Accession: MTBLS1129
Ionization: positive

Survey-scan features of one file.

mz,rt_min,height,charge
198.938,1.02,2.3e4,-
77.036,1.02,2.0e4,-
231.906,1.02,1.4e4,-
350.829,1.02,1.3e4,-
220.872,1.02,1.2e4,-
385.127,1.03,1.6e4,-
174.148,1.03,1.1e4,-
170.065,1.03,7.1e3,2
651.105,1.03,2.6e4,1
267.059,1.03,1.0e4,-
308.084,1.04,6.2e4,2
298.569,1.04,1.5e4,2
217.710,1.04,7.6e3,-
269.569,1.04,6.1e3,-
412.987,1.04,6.0e3,2
345.031,1.04,5.7e4,2
484.116,1.04,5.4e4,1
130.050,1.04,1.9e4,-
318.069,1.04,1.8e4,2
355.072,1.04,1.8e4,1
337.045,1.04,1.6e4,-
538.127,1.04,1.0e4,1
241.153,1.04,7.9e3,-
334.044,1.04,7.8e3,2
353.016,1.04,7.0e3,2
319.066,1.04,6.8e3,2
337.542,1.04,6.1e3,-
338.039,1.04,5.7e3,2
409.085,1.04,5.5e3,1
307.400,1.04,5.4e3,-
275.569,1.05,1.1e4,2
346.028,1.05,7.7e3,2
298.040,1.07,8.9e3,-
241.156,1.08,8.2e3,-
139.987,1.08,5.5e3,-
112.006,1.08,5.4e3,-
185.023,1.08,5.2e3,-
257.979,1.11,6.1e3,-
185.115,1.14,5.7e3,-
130.967,1.17,1.6e4,-
175.047,1.17,9.1e3,-
255.945,1.17,7.7e3,-
232.927,1.17,6.8e3,-
236.070,1.18,2.6e4,-
158.961,1.18,7.8e3,-
218.151,1.19,1.1e4,1
185.023,1.22,5.6e3,-
111.010,1.22,5.3e3,-
290.086,1.24,5.2e4,-
268.402,1.25,6.1e3,-
119.035,1.25,1.2e4,1
153.065,1.25,9.2e3,-
348.069,1.28,2.4e4,1
218.139,1.30,6.4e4,1
139.017,1.30,7.0e3,-
255.942,1.33,8.4e3,-
272.933,1.33,5.3e3,-
126.991,1.34,5.2e3,-
257.975,1.34,6.8e3,-
185.114,1.35,6.5e3,-
220.023,1.35,6.9e3,-
232.927,1.35,6.8e3,-
158.027,1.36,3.1e4,-
236.073,1.36,3.0e4,-
184.003,1.37,5.6e3,-
141.000,1.38,9.9e3,-
322.054,1.40,8.8e3,-
186.050,1.40,6.6e3,-
293.077,1.42,6.3e3,-
306.081,1.45,4.0e4,-
368.051,1.45,1.0e4,-
322.050,1.45,8.6e3,-
284.099,1.46,5.5e4,-
135.030,1.46,2.2e4,-
193.003,1.46,2.1e4,-
354.043,1.46,1.4e4,-
429.067,1.46,1.1e4,-
574.161,1.46,6.2e4,1
237.989,1.46,1.2e4,-
369.011,1.46,8.4e3,-
490.061,1.46,5.4e3,2
153.058,1.47,2.1e4,-
222.040,1.47,2.1e4,2
429.607,1.47,1.6e4,2
370.028,1.47,1.3e4,-
156.020,1.47,1.2e4,2
356.078,1.47,9.6e3,2
563.646,1.47,9.2e3,2
288.062,1.47,6.5e3,-
174.994,1.47,5.4e3,-
405.007,1.47,5.2e3,-
422.102,1.47,3.8e4,2
638.109,1.47,3.8e4,1
119.035,1.47,3.7e4,-
137.320,1.47,3.2e4,-
621.119,1.47,3.2e4,1
159.027,1.47,2.9e4,-
229.155,1.47,2.1e4,-
269.086,1.47,2.1e4,1
556.142,1.47,1.7e4,2
